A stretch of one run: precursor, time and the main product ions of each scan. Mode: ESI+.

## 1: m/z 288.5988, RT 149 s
86.0723|0.265 110.0404|1.000 111.0429|0.060 116.0382|0.819
117.0410|0.044 138.0277|0.043 161.0637|0.044 178.0845|0.220
223.0934|0.471 224.0955|0.051 251.0807|0.589 252.0830|0.078

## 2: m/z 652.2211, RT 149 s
86.0726|0.111 147.0355|0.177 169.0864|0.196 183.0981|0.144
185.1138|0.118 197.0740|0.112 200.0832|0.104 213.1006|0.122
229.0909|0.177 244.0611|1.000 245.0520|0.135 280.0399|0.102
310.1259|0.119 409.1667|0.187 427.1360|0.633 428.1399|0.136
440.1276|0.359 652.2206|0.147

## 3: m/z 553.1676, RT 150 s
86.0703|0.063 125.0334|0.054 167.0317|0.098 183.0948|0.086
184.0527|0.065 195.0174|0.060 211.0800|0.090 212.0401|0.147
229.0859|0.406 230.0440|0.101 230.0889|0.050 239.0681|0.053
309.0522|0.120 325.0897|0.178 326.0778|0.065 343.0959|0.101
440.1177|0.189 553.1683|1.000

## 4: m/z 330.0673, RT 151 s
84.0168|0.125 86.0688|0.097 102.0222|0.146 116.0328|0.079
120.0417|0.259 130.0081|0.096 141.0572|0.110 143.0714|0.318
148.0122|0.237 169.0401|0.123 171.0582|0.219 194.0616|0.138
217.0639|0.613 227.0286|0.092 245.0365|1.000 246.0379|0.086
268.0786|0.442 316.0626|0.094

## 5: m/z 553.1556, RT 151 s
86.0684|0.142 120.0417|0.193 167.0258|0.109 183.0919|0.173
195.0170|0.075 211.0751|0.092 212.0325|0.193 229.0804|0.433
230.0399|0.166 239.0617|0.084 244.0509|0.205 245.0345|0.194
309.0439|0.130 325.0836|0.182 326.0686|0.103 343.0866|0.170
440.1071|0.180 553.1544|1.000

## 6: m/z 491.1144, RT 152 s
116.0312|0.045 120.0393|0.188 136.0284|0.234 183.0494|0.045
199.0397|0.080 213.0501|0.395 217.0593|0.112 227.0246|0.072
229.0400|0.103 229.0758|1.000 230.0783|0.121 235.0625|0.096
245.0438|0.318 246.0464|0.058 263.0478|0.077 344.0628|0.309
345.0648|0.053 374.0432|0.088

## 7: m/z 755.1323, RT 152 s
86.0665|0.120 167.0236|0.133 173.0693|0.048 184.0447|0.104
195.0097|0.062 212.0296|0.378 229.0759|0.532 230.0774|0.057
244.0450|0.145 309.0393|0.099 413.0623|0.046 440.0988|1.000
441.1010|0.219 527.0628|0.195 528.0641|0.047 738.1131|0.059
753.1904|0.087 755.1317|0.471

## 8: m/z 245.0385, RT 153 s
98.0235|0.039 103.0168|0.023 120.0370|0.382 121.0393|0.041
125.0262|0.027 131.0013|0.023 153.0102|0.064 154.0169|0.408
155.0193|0.029 172.0467|0.065 217.0536|0.118 245.0389|1.000

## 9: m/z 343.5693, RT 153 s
86.0627|0.050 112.0429|0.120 116.0257|0.055 120.0339|0.096
127.0369|0.089 142.0421|0.319 155.0213|0.069 156.0342|0.178
169.0421|0.187 183.0776|0.056 186.0626|0.143 197.0260|0.074
214.0466|0.338 217.0504|0.056 229.0656|1.000 230.0690|0.107
311.0625|0.101

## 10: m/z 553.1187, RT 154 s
155.0571|0.044 200.0614|0.135 228.0454|0.081 229.0653|0.283
325.0608|0.053 326.0805|1.000 327.0829|0.190

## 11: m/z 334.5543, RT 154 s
86.0621|0.581 110.0288|0.126 120.0342|0.319 125.0199|0.147
141.0457|0.147 143.0611|0.069 156.0401|0.215 166.0237|0.127
167.0158|0.142 183.0764|0.109 184.0370|0.147 201.0441|1.000
212.0203|0.683 213.0250|0.079 215.0545|0.066 229.0654|0.577
230.0663|0.061 309.0287|0.074

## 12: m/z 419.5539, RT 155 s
86.0605|0.052 120.0308|0.063 127.0342|0.074 133.0065|0.080
155.0174|0.252 183.0737|0.132 212.9997|0.139 217.0447|0.213
230.0188|1.000 231.0212|0.108 240.0723|0.046 245.0278|0.139
252.0307|0.090 337.0850|0.339 338.0864|0.069 365.0687|0.290
366.0720|0.050 399.0389|0.128

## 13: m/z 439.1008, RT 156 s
86.0589|0.400 98.0171|0.067 116.0200|0.241 183.0694|0.590
184.0726|0.055 211.0523|1.000 212.0546|0.116 213.0651|0.042
229.0555|0.368 324.0874|0.573 325.0908|0.096 326.0663|0.359
327.0694|0.053 439.1006|0.750

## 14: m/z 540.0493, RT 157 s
86.0551|0.190 141.0353|0.069 155.0433|0.133 183.0253|0.086
183.0615|0.127 195.0199|0.058 200.0439|0.676 201.0450|0.064
211.0430|0.084 215.0358|1.000 216.0391|0.119 228.0254|0.213
229.0424|0.052 294.0402|0.057 308.0501|0.090 316.0355|0.086
409.0490|0.053 537.0453|0.054

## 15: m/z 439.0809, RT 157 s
86.0550|0.613 98.0140|0.090 110.0175|0.069 116.0145|0.354
120.0230|0.148 155.0077|0.069 183.0612|0.546 185.0780|0.092
211.0426|1.000 212.0451|0.074 213.0586|0.243 229.0449|0.568
230.0453|0.068 324.0743|0.375 326.0521|0.547 327.0541|0.080
342.0717|0.096 439.0798|0.710

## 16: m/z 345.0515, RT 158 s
86.0539|0.177 110.0169|1.000 111.0190|0.057 116.0123|0.060
137.9974|0.079 178.0466|0.322 183.0592|0.051 217.0420|0.047
223.0456|0.505 224.0480|0.055 229.0427|0.519 230.0454|0.074
251.0272|0.664 252.0276|0.075

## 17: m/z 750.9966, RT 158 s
120.0218|0.071 136.0090|0.178 169.0504|0.159 197.0322|0.117
199.0099|0.098 217.0271|0.082 226.9912|0.072 229.0063|0.054
233.0135|0.115 260.9953|0.135 263.0096|0.149 326.0107|0.074
344.0133|0.100 488.9941|0.225 489.9965|0.058 588.0122|0.072
747.9744|0.112 750.9957|1.000

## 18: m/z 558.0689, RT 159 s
263.0166|0.274 360.0242|1.000 361.0267|0.217

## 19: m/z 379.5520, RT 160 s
84.0100|0.279 102.0127|0.434 118.0373|1.000 120.0318|0.484
143.0589|0.569 169.0287|0.127 171.0416|0.399 183.0374|0.141
199.0259|0.274 217.0448|0.851 218.0479|0.145 227.0092|0.511
229.0243|0.395 245.0274|0.749 268.0547|0.563 316.0363|0.144
326.0367|0.143 344.0408|0.805

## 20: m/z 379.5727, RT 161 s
84.0146|0.234 86.0652|0.205 102.0167|0.454 118.0444|1.000
120.0374|0.355 143.0679|0.456 171.0524|0.423 199.0357|0.223
217.0562|0.840 227.0214|0.538 229.0360|0.367 244.0397|0.177
245.0416|0.615 253.0644|0.149 268.0702|0.460 316.0545|0.152
326.0555|0.223 344.0614|0.632

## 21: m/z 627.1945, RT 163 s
110.0438|0.036 116.0419|0.105 120.0509|0.076 127.0550|0.150
155.0430|0.241 183.1049|0.070 217.0274|0.036 217.0804|0.131
229.0980|0.442 230.1010|0.050 245.0674|0.067 286.1062|0.156
360.1051|0.040 383.1339|0.591 384.1380|0.127 399.1033|0.043
530.1650|0.033 627.1949|1.000

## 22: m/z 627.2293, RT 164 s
86.0783|0.110 110.0502|0.110 116.0477|0.439 120.0580|0.083
127.0614|0.195 155.0519|0.330 183.1146|0.120 211.1031|0.079
217.0378|0.161 217.0925|0.189 229.1114|0.560 230.0697|0.077
245.0820|0.088 286.1218|0.216 328.1590|0.082 383.1551|0.710
384.1581|0.123 627.2297|1.000

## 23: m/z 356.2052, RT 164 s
86.0839|0.370 98.0827|0.109 112.0966|0.043 116.0531|0.048
132.0827|0.152 154.1377|0.678 194.0895|0.095 197.1033|0.145
197.1374|0.104 211.1507|0.216 239.1410|0.245 243.1372|1.000
244.1412|0.087 281.1107|0.068 337.0908|0.040 356.2056|0.717

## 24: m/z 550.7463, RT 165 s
86.0891|0.061 120.0702|0.080 127.0757|0.062 136.0643|0.309
155.0687|0.263 183.1346|0.160 213.0684|0.100 217.1145|0.177
229.1355|0.076 230.0944|1.000 231.0940|0.144 235.1246|0.189
245.1068|0.119 263.1158|0.116 326.1804|0.089 337.1942|0.141
365.1884|0.172 366.1933|0.061

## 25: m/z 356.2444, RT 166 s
86.0937|0.178 98.0937|0.127 154.1547|0.844 155.1579|0.056
197.1587|0.107 211.1739|0.281 239.1698|0.251 243.1635|1.000
244.1667|0.112 356.2445|0.661

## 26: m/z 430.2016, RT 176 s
86.0980|0.050 120.0790|0.060 174.0588|0.180 180.1031|0.103
202.0527|0.075 212.0736|0.055 229.1551|1.000 230.1562|0.136
271.1068|0.045 299.1082|0.195 299.1762|0.089 327.1683|0.160
382.1870|0.043

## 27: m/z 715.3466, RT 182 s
160.0504|0.176 169.0765|0.105 170.0606|0.282 215.0812|0.116
228.1135|0.238 229.1546|0.431 246.1240|0.148 267.1145|0.112
274.1184|1.000 275.1214|0.149 326.2061|0.145 359.2089|0.141
387.2039|0.945 388.2059|0.197 473.2781|0.395 474.2758|0.085
642.3282|0.176 712.4001|0.095

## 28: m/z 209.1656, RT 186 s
121.0764|0.103 122.0820|0.147 122.9516|0.103 123.0940|0.097
124.1038|0.093 135.0903|0.143 136.0986|0.097 138.1281|0.197
141.1046|0.073 153.1009|0.583 155.1528|0.073 173.0734|0.090
176.9210|0.100 183.1481|0.077 191.1522|0.290 192.1551|0.087
198.0703|0.150 209.1666|1.000

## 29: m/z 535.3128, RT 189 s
180.1016|0.556 181.1082|0.043 182.1181|0.183 194.1174|0.249
215.1426|0.048 229.1539|0.045 237.1954|0.082 265.1924|0.438
266.1961|0.072 293.1867|1.000 294.1905|0.220 321.1799|0.313
322.1809|0.042 418.2355|0.061 535.3124|0.110

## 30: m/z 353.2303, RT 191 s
82.0280|0.043 84.0414|0.049 84.9376|0.043 95.0961|0.049
112.0681|0.054 120.0790|0.048 127.0388|0.046 154.0715|0.041
171.1153|0.044 179.1159|0.154 193.1296|0.064 194.1169|0.041
236.1083|0.041 262.1022|0.044 294.1242|0.054 312.2059|0.069
351.2190|0.157 353.2288|1.000

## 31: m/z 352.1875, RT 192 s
120.0793|0.180 122.0744|0.069 123.0570|0.075 126.0549|0.092
138.0526|0.161 140.0714|0.148 151.1083|0.073 179.1177|0.336
180.1213|0.083 194.1182|1.000 207.1165|0.081 214.0762|0.084
235.1063|0.633 236.1114|0.079 279.2076|0.198 307.2053|0.228
330.1125|0.096 352.1840|0.493

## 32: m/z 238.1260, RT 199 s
120.0845|0.051 129.0250|0.056 131.0826|0.046 137.0532|0.028
154.0453|0.049 176.1075|0.113 193.0644|0.049 204.0795|0.051
214.1212|0.069 215.9660|0.059 219.1495|0.041 220.1099|0.056
222.0955|0.031 238.1273|1.000

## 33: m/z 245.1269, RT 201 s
85.0495|0.107 91.0466|0.135 98.0608|0.265 104.0545|0.102
112.0229|0.107 120.0620|0.130 120.0798|0.460 148.0748|0.112
154.0713|0.177 169.0965|0.140 174.0296|0.093 182.9730|0.102
214.2203|0.126 215.0184|0.093 216.0878|0.093 221.0562|0.135
234.1138|0.112 245.1257|1.000

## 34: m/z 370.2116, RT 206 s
86.0966|0.276 124.0179|0.150 160.0506|0.287 161.1165|0.090
178.0625|0.331 179.0645|0.152 183.1521|0.235 184.1488|0.103
188.0450|0.186 206.0589|0.282 211.1478|0.354 229.1512|0.504
242.1309|0.109 273.1378|1.000 274.1387|0.147 301.1295|0.509
305.0375|0.119 327.1554|0.080

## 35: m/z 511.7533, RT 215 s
96.0477|0.154 110.0715|0.261 119.0160|0.136 154.9744|0.140
161.1325|0.188 201.0051|0.261 203.1815|0.239 261.0273|0.173
279.0399|0.261 321.0610|0.147 403.4973|0.180 481.0873|0.151
491.2440|0.709 491.7382|0.202 500.2433|0.820 500.7455|1.000
501.2537|0.232 511.7547|0.213

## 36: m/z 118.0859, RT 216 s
85.0375|0.058 118.0865|1.000

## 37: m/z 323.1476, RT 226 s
74.9280|0.136 102.0492|0.089 106.0728|0.073 148.1064|0.095
152.0759|0.073 159.1108|0.063 161.0354|0.079 181.0362|0.095
183.1522|0.076 193.0911|0.095 227.0833|0.076 241.0854|0.060
244.1226|0.111 251.1351|0.089 263.1665|0.092 290.9077|0.073
302.0911|0.098 323.1489|1.000

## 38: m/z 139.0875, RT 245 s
84.9558|0.062 96.0867|0.072 97.0663|0.110 109.0777|0.137
120.0414|0.106 121.0768|0.086 128.9373|0.092 139.0887|1.000

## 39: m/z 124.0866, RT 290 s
94.0299|0.105 99.9517|0.121 108.0383|0.069 108.0544|0.085
124.0851|1.000

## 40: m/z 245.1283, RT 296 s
86.0973|0.167 98.0613|0.145 120.0778|0.173 121.0811|0.079
130.0638|0.117 142.0488|0.082 154.0750|0.186 165.0620|0.066
171.0650|0.126 176.8956|0.069 191.1778|0.079 205.0298|0.079
212.0928|0.088 212.1490|0.076 217.1387|0.186 232.9353|0.069
243.2878|0.066 245.1311|1.000

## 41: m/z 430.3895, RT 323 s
95.0859|0.035 165.1650|0.035 182.0105|0.035 236.8978|0.041
276.8652|0.044 311.2519|0.039 311.2951|0.826 312.2960|0.292
332.9402|0.034 349.8512|0.037 356.0030|0.036 377.9607|0.034
430.3923|1.000

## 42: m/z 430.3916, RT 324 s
80.9463|0.044 95.0855|0.090 97.0285|0.059 97.0612|0.050
125.1120|0.044 136.0764|0.044 142.0304|0.068 200.0292|0.064
207.0972|0.057 288.1065|0.050 291.1143|0.085 311.2510|0.074
311.2945|1.000 312.2964|0.349 323.0777|0.048 350.8598|0.048
373.2207|0.046 430.3929|0.890

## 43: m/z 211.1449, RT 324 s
86.0976|0.216 98.0645|0.077 102.0881|0.036 114.0927|0.046
125.0487|0.034 125.0727|0.039 127.1513|0.036 138.1341|0.217
152.9494|0.041 153.1223|0.046 154.0777|0.070 162.0114|0.036
168.1425|0.050 173.1078|0.029 183.1464|0.034 188.1126|0.065
194.1145|0.045 211.1465|1.000

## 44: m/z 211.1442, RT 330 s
83.0090|0.050 85.0972|0.047 86.0967|0.351 86.9616|0.062
97.0662|0.050 98.0631|0.054 109.0999|0.084 114.0894|0.084
138.1303|0.058 154.0687|0.188 156.0970|0.052 168.1186|0.047
169.9502|0.075 183.1504|0.050 187.0311|0.054 195.1259|0.065
206.0308|0.069 211.1460|1.000

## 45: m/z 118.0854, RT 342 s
76.9343|0.060 94.0103|0.110 94.9425|0.119 104.9420|0.124
118.0829|1.000

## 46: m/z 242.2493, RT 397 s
120.0596|0.089 120.0767|0.129 200.2021|0.063 206.2015|0.107
233.8950|0.074 242.2507|1.000

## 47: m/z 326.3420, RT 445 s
83.0832|0.032 85.1028|0.032 86.0934|0.037 102.0945|0.048
155.9451|0.032 165.1602|0.031 243.8443|0.038 243.8822|0.056
244.1164|0.040 244.8884|0.061 245.8728|0.060 256.2621|0.105
261.8943|0.088 263.8912|0.035 285.2831|0.134 286.2790|0.037
324.1940|0.035 326.3429|1.000

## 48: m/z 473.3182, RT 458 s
87.0796|0.105 147.1143|0.250 155.0233|0.094 175.0155|0.082
245.8672|0.097 249.0681|1.000 250.0522|0.094 250.0729|0.153
257.0718|0.085 305.1306|0.580 306.1349|0.205 361.1962|0.989
362.1854|0.128 417.2586|0.983 417.8465|0.080 418.2229|0.091
418.2572|0.452 473.3199|0.474

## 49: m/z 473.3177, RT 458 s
86.0986|0.047 91.0530|0.047 138.9074|0.043 161.1388|0.068
173.0348|0.057 249.0672|0.495 250.0740|0.120 305.1329|0.366
305.2072|0.042 306.1302|0.123 361.1885|0.595 362.1641|0.062
362.1981|0.147 363.2168|0.045 417.2578|1.000 418.2560|0.199
473.3160|0.416

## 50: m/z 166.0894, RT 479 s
84.0418|0.124 93.0938|0.044 115.9648|0.108 120.0820|1.000
125.0689|0.096 133.0555|0.084 148.0893|0.207 166.0863|0.207

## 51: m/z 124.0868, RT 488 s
83.0603|0.012 124.0869|1.000

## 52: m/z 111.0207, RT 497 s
78.9977|0.531 83.9937|0.216 88.0051|0.463 89.0012|0.241
97.0096|1.000 98.0056|0.827 100.0140|0.710 106.0122|0.173

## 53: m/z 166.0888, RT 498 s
79.0530|0.064 107.0379|0.128 113.0439|0.050 120.0813|1.000
124.0833|0.149 125.0827|0.149 131.0460|0.085 133.9751|0.085
148.0872|0.178 149.0834|0.082 166.0899|0.448

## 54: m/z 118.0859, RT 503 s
76.9314|0.050 94.9450|0.100 118.0845|1.000

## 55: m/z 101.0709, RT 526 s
84.0335|0.046 89.0038|0.160 93.9987|0.088 98.0035|0.195
101.0724|1.000

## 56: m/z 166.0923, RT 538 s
103.0578|0.200 106.0672|0.109 107.0598|0.136 120.0800|1.000
124.0858|0.327 125.0663|0.173 125.0843|0.159 125.9732|0.082
132.9633|0.077 139.1102|0.118 140.0564|0.136 148.0874|0.127
148.1033|0.123 149.0919|0.082 149.1082|0.109 151.0643|0.132

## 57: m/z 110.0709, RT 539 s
80.0008|0.094 88.0044|0.852 88.9785|0.048 91.0096|0.106
93.0451|0.088 97.0116|0.242 98.0029|0.161 98.9954|0.079
100.0151|0.070 103.9411|0.058 106.0168|0.085 110.0694|1.000

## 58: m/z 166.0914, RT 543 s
103.0550|0.049 110.0277|0.041 120.0816|1.000 121.0843|0.079
123.0869|0.047 124.0670|0.065 124.0885|0.307 125.0841|0.132
131.0506|0.049 147.0919|0.043 149.0787|0.069 150.1254|0.047

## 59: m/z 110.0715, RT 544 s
79.0025|0.287 88.0065|0.352 96.0088|0.150 97.0085|0.482
98.0091|0.215 98.8565|0.117 110.0690|1.000

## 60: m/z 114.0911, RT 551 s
86.0585|0.060 114.0921|1.000

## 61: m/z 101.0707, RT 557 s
98.0075|0.164 101.0691|1.000

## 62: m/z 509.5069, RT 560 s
225.2340|0.125 226.2154|0.249 227.2226|0.085 253.2659|0.264
254.2490|1.000 255.2486|0.161 271.2755|0.630 272.2782|0.123
281.2971|0.279 282.2799|0.902 283.2835|0.270 299.3078|0.602
300.3109|0.180 310.3132|0.233 327.3362|0.155 328.3428|0.067
491.4881|0.095 509.5091|0.798

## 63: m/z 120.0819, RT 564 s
77.9364|0.115 103.0465|0.106 105.0711|0.346 120.0808|1.000

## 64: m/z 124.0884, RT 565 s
83.0600|0.043 107.0640|0.019 108.0508|0.006 111.9371|0.007
124.0882|1.000

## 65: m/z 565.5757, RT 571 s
281.3010|0.244 282.2846|0.930 283.2867|0.152 299.3088|0.391
300.3150|0.070 309.3306|0.280 310.3132|1.000 311.3194|0.156
312.3196|0.043 327.3411|0.380 328.3490|0.076 565.5695|0.720

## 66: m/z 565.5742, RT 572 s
281.2993|0.347 282.2832|0.981 283.2853|0.141 284.2903|0.045
299.3106|0.619 300.3137|0.132 309.3316|0.284 310.3152|1.000
311.3210|0.239 312.3243|0.050 327.3402|0.539 328.3433|0.119
565.5755|0.965

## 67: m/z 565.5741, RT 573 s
281.2986|0.258 282.2834|1.000 283.2878|0.174 299.3102|0.624
300.3122|0.116 301.3142|0.050 309.3314|0.298 310.3159|0.895
311.3188|0.259 327.3408|0.590 328.3438|0.157 547.5609|0.052
565.5740|0.954

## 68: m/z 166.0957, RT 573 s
83.0603|0.255 84.0791|0.062 97.1033|0.070 103.0559|0.050
108.0807|0.045 117.9502|0.062 120.0579|0.062 120.0827|1.000
121.0739|0.056 124.0864|0.409 125.0812|0.056 126.0810|0.109
131.0519|0.053 132.0515|0.092 148.0824|0.073 166.0963|0.653

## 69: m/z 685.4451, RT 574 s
190.9028|0.008 211.0977|0.007 251.0344|0.010 251.0562|0.008
282.3029|0.009 310.3326|0.008 383.1542|0.007 439.2031|0.007
495.2609|0.010 497.2742|0.010 550.2944|0.007 553.3481|0.010
642.4758|0.008 665.4857|0.017 666.4649|0.015 682.4305|0.009
683.1524|0.010 685.4450|1.000

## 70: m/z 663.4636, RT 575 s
110.0730|0.055 144.9969|0.059 232.1184|0.050 251.0524|0.191
252.0587|0.086 327.0808|0.263 383.1456|0.382 384.1481|0.055
439.2092|0.979 440.2188|0.131 495.2751|0.520 496.2690|0.057
551.3345|0.465 552.3354|0.065 607.3998|0.859 608.3997|0.389
609.3956|0.100 663.4633|1.000

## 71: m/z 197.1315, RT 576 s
95.0623|0.086 114.0771|0.126 123.0924|0.109 123.1158|0.050
124.1098|0.070 135.1223|0.083 137.0731|0.122 154.0578|0.066
154.0816|0.060 155.1173|0.056 156.1828|0.083 197.1326|1.000

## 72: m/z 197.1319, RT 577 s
91.9668|0.080 104.0561|0.108 115.9647|0.129 132.9718|0.157
138.0535|0.129 151.1264|0.104 154.0795|0.084 169.1170|0.060
169.1402|0.072 197.1337|1.000

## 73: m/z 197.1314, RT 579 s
100.0900|0.076 124.1163|0.221 139.1486|0.110 147.0705|0.100
153.0663|0.103 154.0881|0.069 179.0812|0.055 181.0671|0.090
193.9569|0.097 197.1326|1.000

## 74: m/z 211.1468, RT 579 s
86.0959|0.134 87.0850|0.084 97.0637|0.081 99.0302|0.090
100.0777|0.075 115.9626|0.060 125.1233|0.081 137.0724|0.078
140.1217|0.078 150.1077|0.072 151.0833|0.075 155.1665|0.078
156.0842|0.066 170.0651|0.090 170.2171|0.066 193.0899|0.099
209.1216|0.075 211.1470|1.000

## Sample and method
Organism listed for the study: Homo sapiens
Instrument: maXis
Run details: setting: anaerobic; extract: SPE, 100% methanol elution; material: culture supernatant; method: C18 reverse phase, positive ESI, maXis Impact HD; medium: tryptic soy broth; strain: Bacteroides sp. D20
Title: HMP cultures full set
